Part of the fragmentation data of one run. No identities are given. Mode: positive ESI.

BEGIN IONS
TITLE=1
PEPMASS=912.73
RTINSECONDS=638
200.96 9
226.95 25
369.91 7
434.89 9
487.81 8
494.43 8
494.56 100
495.57 50
572.74 8
745.01 9
908.82 7
909.56 9
909.66 19
910.65 10
END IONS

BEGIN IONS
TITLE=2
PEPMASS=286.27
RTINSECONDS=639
125.14 5
162.36 5
201.29 5
207.15 5
216.93 5
217.11 5
243.89 5
268.27 5
273.16 5
273.75 5
284.29 69
286.17 5
286.23 5
286.31 100
END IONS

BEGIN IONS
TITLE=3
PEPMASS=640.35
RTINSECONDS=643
152.65 2
175.13 2
226.95 6
301.21 3
312.34 2
510.57 3
569.31 3
583.90 2
618.96 2
638.48 5
638.68 2
640.31 2
640.44 100
640.65 3
END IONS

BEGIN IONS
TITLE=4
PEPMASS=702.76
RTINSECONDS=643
101.79 9
158.96 33
178.05 9
226.95 100
227.96 10
362.93 20
369.26 10
400.22 10
430.92 88
432.92 10
494.59 9
498.90 31
566.89 32
567.87 9
END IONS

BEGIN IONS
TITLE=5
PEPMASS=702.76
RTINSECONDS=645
158.96 50
160.96 9
226.95 100
232.92 12
242.92 10
289.88 9
315.92 9
362.92 33
430.91 63
449.21 9
494.56 11
498.90 32
566.89 11
569.41 9
END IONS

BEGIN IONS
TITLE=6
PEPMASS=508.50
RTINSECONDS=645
184.88 7
226.95 10
245.12 7
257.32 6
306.89 8
329.23 6
371.16 6
382.81 6
472.78 6
493.54 5
506.32 7
506.44 6
506.56 18
508.58 100
END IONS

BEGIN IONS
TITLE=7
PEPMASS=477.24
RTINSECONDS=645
184.89 37
228.27 23
238.90 23
252.97 25
260.89 23
272.97 22
422.97 26
430.74 23
459.35 23
474.32 32
475.32 60
475.45 22
477.31 100
477.38 29
END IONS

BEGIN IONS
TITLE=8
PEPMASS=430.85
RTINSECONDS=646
88.85 4
112.37 4
125.10 4
156.58 4
158.96 19
226.95 100
227.96 11
320.86 7
362.92 6
428.22 4
428.76 5
429.21 4
429.25 5
429.32 6
END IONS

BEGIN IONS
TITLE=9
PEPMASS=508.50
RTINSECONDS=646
135.13 8
210.12 7
226.95 10
301.91 9
354.45 9
371.17 11
373.22 10
413.48 8
443.30 8
506.52 9
506.57 10
506.81 8
508.58 100
508.71 9
END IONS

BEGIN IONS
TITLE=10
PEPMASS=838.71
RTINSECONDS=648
158.96 35
226.95 100
362.93 27
378.48 12
430.91 42
481.32 13
494.56 12
498.90 12
565.12 12
566.89 65
635.89 16
702.86 38
703.87 13
770.86 21
END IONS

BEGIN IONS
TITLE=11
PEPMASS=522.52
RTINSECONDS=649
183.03 2
184.89 4
252.88 4
270.31 3
302.86 3
320.86 10
321.87 4
386.96 2
388.85 8
456.85 4
501.65 2
520.32 2
520.58 11
522.60 100
END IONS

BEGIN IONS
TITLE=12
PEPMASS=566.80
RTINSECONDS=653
90.97 11
120.17 9
147.12 9
158.96 40
226.80 10
226.95 100
227.95 13
283.26 15
294.94 13
362.93 85
430.92 36
498.92 10
564.49 11
564.65 13
END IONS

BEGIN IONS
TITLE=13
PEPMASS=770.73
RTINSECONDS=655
66.09 9
158.96 29
226.95 100
362.93 35
417.01 9
430.91 29
431.92 24
495.56 13
498.90 20
566.89 36
634.87 13
702.87 11
768.50 11
770.93 9
END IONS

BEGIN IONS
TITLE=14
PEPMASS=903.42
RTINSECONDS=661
158.97 13
226.95 100
294.94 21
362.93 30
430.91 18
495.85 13
567.88 15
634.88 13
702.86 26
714.76 13
770.85 18
838.84 21
901.55 17
903.56 14
END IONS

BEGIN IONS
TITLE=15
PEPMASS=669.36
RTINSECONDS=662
226.95 34
311.15 5
362.92 10
430.91 6
498.89 8
566.88 6
653.03 5
666.72 5
666.99 9
667.49 5
667.54 11
669.39 6
669.46 100
669.63 6
END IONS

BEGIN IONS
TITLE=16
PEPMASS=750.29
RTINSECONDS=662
158.96 6
226.95 5
362.93 5
694.35 7
695.36 5
709.38 100
710.38 56
710.46 4
711.38 70
712.38 29
712.46 6
713.38 9
746.85 9
747.86 8
END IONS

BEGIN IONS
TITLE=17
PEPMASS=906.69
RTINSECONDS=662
158.96 14
226.95 100
227.95 15
265.96 9
362.93 15
430.92 22
481.21 9
490.08 10
634.87 21
702.86 13
770.85 29
837.58 11
903.55 23
906.82 13
END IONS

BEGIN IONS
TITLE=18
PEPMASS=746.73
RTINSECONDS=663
200.95 5
226.95 5
494.56 6
521.21 4
632.45 3
693.35 4
693.39 5
694.34 6
709.38 100
710.38 31
711.38 16
744.82 6
746.52 3
746.84 16
END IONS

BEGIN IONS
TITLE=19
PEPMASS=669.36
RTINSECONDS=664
67.50 4
157.61 4
226.95 30
257.11 4
311.29 5
362.93 7
363.93 6
430.91 9
531.87 4
665.49 4
666.55 4
667.54 5
669.46 100
669.62 4
END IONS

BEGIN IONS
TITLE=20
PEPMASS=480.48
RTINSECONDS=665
96.63 3
109.72 3
242.28 4
243.94 4
284.33 3
340.89 3
352.90 3
353.17 3
382.40 4
411.13 3
462.51 3
477.29 3
478.36 3
480.55 100
END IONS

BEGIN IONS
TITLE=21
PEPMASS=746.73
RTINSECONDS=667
158.96 2
494.57 2
653.31 2
693.35 4
709.38 100
710.38 32
711.38 11
746.84 4
END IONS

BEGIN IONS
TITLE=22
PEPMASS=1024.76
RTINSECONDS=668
158.96 6
226.95 16
350.89 4
458.88 4
466.40 4
488.15 4
494.56 100
495.57 26
496.57 9
554.36 4
592.83 5
643.24 4
920.68 5
1024.91 6
END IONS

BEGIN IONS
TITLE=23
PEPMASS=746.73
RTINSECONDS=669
226.95 2
654.32 3
693.35 5
695.34 2
709.38 100
710.38 33
711.38 11
746.84 4
END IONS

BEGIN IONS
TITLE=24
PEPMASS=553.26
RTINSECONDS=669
149.14 8
226.95 11
298.32 8
352.89 15
441.21 10
495.57 10
497.27 100
498.28 38
499.29 10
508.55 9
550.56 10
550.63 26
551.35 16
551.63 24
END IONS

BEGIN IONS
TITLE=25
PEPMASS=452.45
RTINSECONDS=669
158.78 7
179.30 6
184.88 7
225.39 7
242.28 7
285.94 8
310.34 5
337.94 6
371.16 7
385.18 5
391.54 6
436.49 5
452.29 6
452.52 100
END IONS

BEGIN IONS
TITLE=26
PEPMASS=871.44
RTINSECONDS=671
158.96 13
226.95 100
364.93 13
430.91 28
431.91 21
498.90 14
533.25 24
566.90 22
592.28 16
593.27 18
594.27 19
830.29 13
869.63 14
871.57 38
END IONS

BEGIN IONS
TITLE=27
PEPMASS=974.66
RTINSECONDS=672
158.96 21
226.95 100
294.94 14
362.93 42
430.92 18
442.86 13
485.86 12
494.57 32
507.14 12
702.87 19
703.87 14
704.89 13
771.85 12
906.82 12
END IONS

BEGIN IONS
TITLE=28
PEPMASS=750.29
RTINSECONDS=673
693.35 3
709.38 100
710.39 44
711.38 43
712.38 19
713.39 3
END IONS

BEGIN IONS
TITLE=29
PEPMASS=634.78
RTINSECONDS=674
158.96 35
212.42 12
214.15 9
226.95 100
289.93 9
362.93 73
363.19 10
430.91 42
498.90 26
566.89 13
599.37 11
599.87 10
629.46 10
632.49 11
END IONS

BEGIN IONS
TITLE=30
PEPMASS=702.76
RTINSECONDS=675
158.97 33
177.05 11
226.95 90
345.17 15
361.13 22
362.93 43
430.91 100
431.92 18
494.56 15
498.90 27
566.89 25
669.47 14
669.98 18
699.51 24
END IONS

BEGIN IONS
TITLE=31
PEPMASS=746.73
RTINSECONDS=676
653.32 2
693.35 4
694.35 2
709.38 100
710.38 31
711.38 12
END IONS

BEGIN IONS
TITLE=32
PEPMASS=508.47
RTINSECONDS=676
156.07 4
174.95 3
184.90 3
240.27 3
256.26 16
284.29 6
371.16 4
372.99 4
390.83 3
439.16 3
505.54 4
506.57 8
508.55 100
508.77 4
END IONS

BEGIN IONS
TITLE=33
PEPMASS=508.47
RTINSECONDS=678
190.12 3
256.26 11
271.32 3
284.29 6
306.90 4
371.16 5
439.16 4
447.64 3
471.06 3
506.53 4
506.56 4
508.43 4
508.46 3
508.55 100
END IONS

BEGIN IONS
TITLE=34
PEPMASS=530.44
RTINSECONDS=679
158.96 7
218.07 3
219.00 3
226.95 22
352.93 3
362.93 4
430.92 3
527.68 3
528.55 8
530.38 4
530.41 3
530.47 6
530.53 100
530.84 3
END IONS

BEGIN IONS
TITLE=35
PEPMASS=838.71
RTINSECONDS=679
158.97 16
200.96 12
226.88 12
226.95 100
294.95 12
362.93 28
382.40 10
420.90 10
430.92 17
498.91 15
566.89 27
702.87 30
770.85 15
771.86 11
END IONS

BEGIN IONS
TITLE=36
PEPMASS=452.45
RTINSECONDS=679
158.97 4
212.23 4
226.95 6
240.26 4
240.80 4
299.74 4
385.18 6
393.89 4
439.20 4
452.43 4
452.48 8
452.52 100
452.70 4
452.80 3
END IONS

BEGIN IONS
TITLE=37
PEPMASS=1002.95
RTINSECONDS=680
158.97 5
159.97 5
226.95 15
362.93 6
494.57 100
495.57 28
496.57 11
514.70 4
600.88 5
691.05 5
702.86 6
770.84 8
838.84 5
856.56 4
END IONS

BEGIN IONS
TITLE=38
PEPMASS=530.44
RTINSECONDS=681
90.98 5
92.62 3
158.96 4
200.97 3
226.95 26
292.92 3
294.93 3
362.92 4
431.92 3
528.56 6
528.85 3
530.37 4
530.47 4
530.53 100
END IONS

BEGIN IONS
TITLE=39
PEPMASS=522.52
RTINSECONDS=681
126.63 2
226.95 2
241.26 2
242.29 2
270.31 4
320.86 3
321.03 2
323.02 2
388.86 3
472.84 2
519.84 2
520.58 11
520.81 2
522.60 100
END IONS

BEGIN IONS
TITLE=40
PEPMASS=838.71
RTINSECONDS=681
158.96 21
226.95 100
227.95 11
291.16 9
294.94 10
362.92 31
430.92 18
494.57 9
498.90 36
566.88 30
634.87 21
660.93 8
702.86 18
703.86 10
END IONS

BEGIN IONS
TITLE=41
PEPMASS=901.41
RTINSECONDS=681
158.96 19
226.95 100
362.93 16
430.92 14
702.86 17
735.55 16
770.84 17
823.53 13
835.64 13
883.54 17
898.69 15
899.71 17
901.54 85
901.61 19
END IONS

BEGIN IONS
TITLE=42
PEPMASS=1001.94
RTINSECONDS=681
142.69 5
205.52 7
218.92 7
226.95 20
362.93 7
409.42 5
430.91 7
494.57 100
495.57 36
496.57 9
498.89 5
498.93 8
702.87 7
1001.74 6
END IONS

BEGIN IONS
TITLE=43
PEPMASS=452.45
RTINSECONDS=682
116.66 5
158.96 4
214.25 6
217.93 5
226.25 5
228.27 5
232.13 4
272.26 4
384.21 6
385.18 6
449.36 5
452.52 100
452.65 4
452.80 5
END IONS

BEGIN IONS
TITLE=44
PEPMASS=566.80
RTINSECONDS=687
69.49 15
158.96 76
226.95 93
227.95 12
243.94 13
294.94 50
362.93 100
430.92 62
431.91 14
498.29 15
498.90 17
520.57 21
564.60 19
566.59 15
END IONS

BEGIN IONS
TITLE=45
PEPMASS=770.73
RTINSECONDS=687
158.97 16
226.95 100
226.98 11
362.93 20
417.01 20
430.91 37
431.92 10
498.90 25
566.89 31
634.87 19
702.86 10
704.64 14
727.46 10
767.52 10
END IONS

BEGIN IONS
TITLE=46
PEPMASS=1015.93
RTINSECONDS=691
200.95 7
226.95 22
245.11 9
294.94 7
331.57 7
332.19 7
336.92 15
430.92 14
494.57 26
508.55 100
509.55 38
510.55 21
817.60 7
1016.08 8
END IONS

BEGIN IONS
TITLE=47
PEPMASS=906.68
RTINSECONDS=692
158.96 12
226.95 100
294.94 10
362.93 12
430.91 13
498.90 10
566.89 23
634.88 21
702.86 21
770.85 21
838.84 10
903.56 22
903.67 8
904.56 13
END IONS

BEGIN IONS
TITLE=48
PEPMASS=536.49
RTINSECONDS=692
210.12 10
226.95 14
284.29 11
284.81 17
453.77 10
508.55 14
533.37 10
533.53 16
534.32 14
534.41 11
534.57 25
534.61 18
534.83 9
536.57 100
END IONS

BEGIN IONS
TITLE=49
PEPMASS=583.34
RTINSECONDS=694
107.97 16
158.98 8
187.07 9
226.95 14
255.29 8
383.75 8
483.34 9
536.58 11
551.33 8
580.64 15
581.38 8
581.43 11
583.43 100
583.61 11
END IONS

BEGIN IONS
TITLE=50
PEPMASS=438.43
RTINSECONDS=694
214.22 9
237.00 7
301.17 11
303.97 7
333.16 6
357.14 7
365.00 6
371.16 14
374.19 7
397.21 7
419.23 7
438.32 8
438.50 100
438.78 8
END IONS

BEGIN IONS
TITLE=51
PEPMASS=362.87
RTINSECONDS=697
126.45 10
155.63 8
158.93 8
158.97 100
187.03 7
226.95 98
227.96 7
291.16 8
360.32 16
361.14 8
361.19 15
361.24 10
362.70 9
363.24 8
END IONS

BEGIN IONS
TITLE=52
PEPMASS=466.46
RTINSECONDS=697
158.97 2
205.11 3
226.95 4
228.96 3
363.05 3
385.19 2
449.94 2
451.36 2
463.29 3
464.52 4
466.32 5
466.54 100
466.61 3
466.64 3
END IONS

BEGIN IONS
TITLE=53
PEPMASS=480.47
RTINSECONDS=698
79.50 6
94.11 9
226.95 13
227.25 8
228.58 6
256.26 9
326.35 8
411.13 7
414.20 7
436.89 7
478.53 10
478.77 9
480.52 74
480.55 100
END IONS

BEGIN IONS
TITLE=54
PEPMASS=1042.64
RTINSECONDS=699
158.96 19
226.95 100
362.93 41
430.92 34
465.23 14
498.90 15
530.52 13
566.89 18
634.89 13
770.86 14
838.84 16
906.82 30
907.81 14
976.82 14
END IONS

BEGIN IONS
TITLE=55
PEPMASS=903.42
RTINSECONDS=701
158.97 13
226.95 100
362.93 19
430.91 14
505.22 11
519.25 11
520.25 12
566.90 9
606.30 12
662.31 14
770.86 19
901.54 9
903.56 16
903.66 10
END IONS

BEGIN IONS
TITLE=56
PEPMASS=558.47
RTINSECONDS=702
218.92 10
226.95 19
294.94 9
352.90 11
422.89 7
425.25 7
485.28 7
520.85 8
555.35 13
555.39 7
555.85 13
556.34 9
556.54 9
558.56 100
END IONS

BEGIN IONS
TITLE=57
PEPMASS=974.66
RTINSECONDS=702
226.95 36
362.93 45
430.91 60
466.54 40
467.53 18
494.56 100
495.57 34
496.57 12
498.90 18
566.89 25
703.85 13
838.84 12
839.84 14
906.83 20
END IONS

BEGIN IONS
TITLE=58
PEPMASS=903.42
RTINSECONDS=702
158.97 22
226.95 100
294.94 29
362.92 42
430.92 17
498.90 24
519.24 17
520.25 22
566.89 22
634.88 45
661.29 16
770.85 16
901.54 35
903.56 26
END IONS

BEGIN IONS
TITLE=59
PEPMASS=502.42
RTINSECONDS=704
60.40 2
158.96 3
177.12 3
184.90 2
226.95 22
228.96 3
252.88 2
265.97 3
294.94 3
437.24 6
500.25 3
500.51 8
502.34 5
502.50 100
END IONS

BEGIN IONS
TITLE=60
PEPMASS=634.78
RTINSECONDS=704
154.55 10
158.97 41
226.95 85
294.94 13
360.07 10
362.93 74
430.91 100
430.97 10
431.91 11
498.90 28
499.92 12
515.95 10
520.59 9
632.59 10
END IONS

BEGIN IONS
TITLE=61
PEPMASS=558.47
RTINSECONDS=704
175.06 10
184.88 9
193.09 9
213.17 11
226.95 22
352.90 12
420.88 17
480.54 10
524.38 10
555.85 12
556.26 10
556.40 14
556.59 9
558.56 100
END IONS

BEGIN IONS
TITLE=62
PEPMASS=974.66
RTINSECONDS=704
226.95 51
362.93 47
363.93 15
430.91 49
466.53 52
467.54 29
494.57 100
495.57 40
498.90 14
702.86 16
770.85 17
838.84 22
906.83 26
974.83 14
END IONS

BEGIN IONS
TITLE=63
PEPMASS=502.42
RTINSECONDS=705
158.97 3
226.95 13
227.96 3
252.89 1
263.13 2
320.87 2
388.86 2
496.35 2
499.46 1
499.60 1
500.52 4
500.81 2
502.35 2
502.50 100
END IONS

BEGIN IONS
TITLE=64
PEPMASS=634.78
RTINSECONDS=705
101.21 10
158.96 52
226.95 78
227.95 11
308.29 9
330.24 10
362.93 100
408.15 10
430.91 56
431.92 11
498.90 23
537.58 13
634.45 11
634.51 9
END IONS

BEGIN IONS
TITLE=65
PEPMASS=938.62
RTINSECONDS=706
146.12 11
158.97 19
226.95 100
227.97 12
362.93 31
430.91 30
519.24 11
530.21 11
566.88 20
634.88 15
702.87 18
703.91 12
935.56 12
935.78 11
END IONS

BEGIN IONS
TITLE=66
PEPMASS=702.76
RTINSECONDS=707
158.96 52
226.95 100
294.94 17
321.68 9
362.93 14
430.82 9
430.91 69
498.90 30
566.89 20
634.87 10
698.98 14
699.48 13
699.52 8
700.52 8
END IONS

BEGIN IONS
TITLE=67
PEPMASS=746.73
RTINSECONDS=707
181.09 9
200.95 12
226.95 22
351.08 9
353.15 11
362.93 13
430.90 14
703.91 9
709.38 100
710.39 23
711.38 13
711.39 13
744.82 17
746.84 60
END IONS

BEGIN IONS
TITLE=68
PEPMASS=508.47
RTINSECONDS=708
226.96 4
254.28 4
256.26 8
258.27 3
316.80 4
343.36 3
371.16 4
371.20 3
471.80 5
496.14 4
506.56 9
508.31 5
508.54 100
508.57 90
END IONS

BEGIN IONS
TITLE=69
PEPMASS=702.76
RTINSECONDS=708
106.22 7
158.96 43
226.95 100
294.94 12
362.93 32
375.73 7
430.91 93
431.92 8
498.90 29
566.89 14
698.48 7
698.99 14
699.51 8
699.62 8
END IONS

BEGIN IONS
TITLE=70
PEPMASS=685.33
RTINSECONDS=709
159.97 1
226.95 1
359.25 1
430.91 1
665.46 1
683.44 1
683.52 1
685.44 100
685.54 1
END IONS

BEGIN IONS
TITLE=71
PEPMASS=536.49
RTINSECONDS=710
210.12 3
284.29 14
285.30 3
300.33 3
314.37 3
447.77 3
453.79 3
527.54 3
529.99 3
533.53 3
533.85 4
534.57 4
536.17 3
536.58 100
END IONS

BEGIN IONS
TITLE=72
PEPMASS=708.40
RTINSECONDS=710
226.95 24
430.92 18
439.20 20
495.26 100
496.27 44
497.28 15
551.33 83
552.33 19
607.39 18
663.46 70
664.46 32
705.47 19
706.63 29
708.51 100
END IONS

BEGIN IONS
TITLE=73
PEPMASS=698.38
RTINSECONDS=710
100.47 10
158.97 15
162.09 9
200.11 12
226.95 100
302.23 9
403.33 12
430.91 64
478.47 11
498.90 12
551.33 13
566.89 31
696.66 11
698.49 16
END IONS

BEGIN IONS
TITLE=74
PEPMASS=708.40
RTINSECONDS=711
226.95 7
439.20 23
440.21 7
495.27 100
496.27 34
551.33 55
552.33 14
607.39 24
608.39 8
663.46 62
664.46 35
665.46 9
706.63 16
708.51 68
END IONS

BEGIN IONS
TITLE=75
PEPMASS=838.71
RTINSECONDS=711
158.97 22
174.13 15
175.12 13
226.95 100
362.93 29
430.92 16
498.90 13
510.35 12
566.90 23
567.88 12
634.88 16
702.87 33
706.62 14
770.85 10
END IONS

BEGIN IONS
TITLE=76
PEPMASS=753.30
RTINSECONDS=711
226.95 13
362.93 10
379.92 7
403.96 7
447.90 8
685.44 100
686.44 58
687.45 10
709.38 42
710.38 23
711.38 42
712.38 30
750.55 10
753.42 19
END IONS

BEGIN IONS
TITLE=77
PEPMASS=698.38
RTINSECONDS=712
158.96 31
174.66 17
226.95 100
352.98 21
362.92 39
430.91 82
431.93 24
487.26 18
498.90 36
552.33 22
566.89 98
628.42 17
663.45 17
698.49 61
END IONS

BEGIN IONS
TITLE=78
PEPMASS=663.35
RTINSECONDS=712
226.95 17
327.07 9
362.92 16
383.14 17
384.16 10
430.92 11
439.20 53
495.27 52
496.27 34
551.33 25
552.34 14
607.39 30
661.45 16
663.45 100
END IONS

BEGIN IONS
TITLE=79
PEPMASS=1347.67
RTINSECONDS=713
216.93 3
226.95 3
430.91 4
532.94 3
634.87 3
664.82 3
685.44 100
686.44 48
686.51 5
687.44 15
703.44 4
770.84 5
829.53 3
1347.88 18
END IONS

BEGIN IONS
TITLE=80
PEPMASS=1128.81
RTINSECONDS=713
193.99 3
226.95 10
227.76 3
295.06 4
313.30 4
362.93 4
392.28 3
430.92 8
461.31 3
466.49 3
466.53 100
467.54 50
800.83 3
1128.98 14
END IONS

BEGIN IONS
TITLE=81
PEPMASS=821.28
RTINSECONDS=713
146.08 6
157.08 8
161.11 9
162.11 9
226.95 19
278.27 7
362.93 11
404.91 7
419.24 6
430.91 7
488.84 8
685.44 100
686.44 54
687.44 13
END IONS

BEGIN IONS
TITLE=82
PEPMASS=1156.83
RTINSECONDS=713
158.96 4
226.95 16
362.93 4
430.92 5
494.57 100
495.07 4
495.57 64
496.57 13
497.58 5
498.90 12
685.44 4
686.44 5
1154.25 4
1157.01 9
END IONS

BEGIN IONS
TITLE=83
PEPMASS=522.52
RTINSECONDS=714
158.97 2
250.96 2
270.31 2
282.32 2
330.84 3
431.91 2
443.36 2
480.51 3
480.57 2
481.52 3
520.53 2
520.58 5
520.84 2
522.60 100
END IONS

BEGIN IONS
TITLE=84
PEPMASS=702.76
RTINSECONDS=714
158.96 43
226.95 100
227.96 25
294.94 13
362.93 18
430.91 96
431.92 12
495.27 40
498.90 22
551.33 24
566.89 17
663.45 30
699.49 16
702.42 50
END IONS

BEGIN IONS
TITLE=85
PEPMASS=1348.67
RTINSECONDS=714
158.97 3
226.95 4
227.85 2
384.97 2
430.91 2
615.08 2
685.43 100
685.57 2
686.44 57
687.44 15
687.72 3
688.44 5
726.47 2
1348.88 11
END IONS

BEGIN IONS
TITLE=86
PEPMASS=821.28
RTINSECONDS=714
158.97 7
161.11 9
164.15 8
226.95 15
371.19 6
524.82 6
685.43 100
686.44 45
687.45 14
687.52 8
786.56 7
818.74 11
819.75 7
821.59 8
END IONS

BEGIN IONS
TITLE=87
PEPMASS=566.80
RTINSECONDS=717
158.96 92
226.95 100
271.98 13
294.94 37
362.93 93
363.93 14
430.91 40
431.92 16
502.49 13
520.57 12
522.57 14
563.62 14
564.63 17
566.62 15
END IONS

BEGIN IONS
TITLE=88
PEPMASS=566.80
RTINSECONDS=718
140.73 9
158.96 54
226.95 93
239.12 9
268.30 11
294.94 25
362.93 100
430.91 51
431.92 9
520.58 16
522.56 13
564.62 25
566.59 26
566.62 17
END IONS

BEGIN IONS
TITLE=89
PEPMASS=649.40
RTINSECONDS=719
98.45 12
158.96 16
211.06 22
242.93 19
305.17 12
323.18 14
394.26 16
407.28 22
430.92 26
463.34 11
487.97 13
495.05 12
647.44 30
649.50 100
END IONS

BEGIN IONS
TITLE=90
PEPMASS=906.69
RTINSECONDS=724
158.96 25
226.95 100
362.93 30
430.92 22
498.91 17
566.89 44
634.88 32
661.30 15
702.86 36
770.85 34
838.85 16
903.57 22
903.68 14
904.57 24
END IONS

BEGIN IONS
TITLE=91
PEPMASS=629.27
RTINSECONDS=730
193.09 10
219.10 14
226.95 11
273.17 8
422.87 9
422.90 13
430.91 11
593.35 9
599.38 9
626.43 17
627.50 22
627.64 12
629.37 100
629.50 12
END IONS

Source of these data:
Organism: Cyanobacteria
MS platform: maXis
Study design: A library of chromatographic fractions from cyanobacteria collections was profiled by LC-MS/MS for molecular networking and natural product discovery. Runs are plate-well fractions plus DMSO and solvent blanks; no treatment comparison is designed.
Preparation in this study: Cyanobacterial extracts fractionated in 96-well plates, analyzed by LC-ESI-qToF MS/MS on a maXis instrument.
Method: LC-ESI-qToF MS/MS, maXis
Study: Cyanobacteria
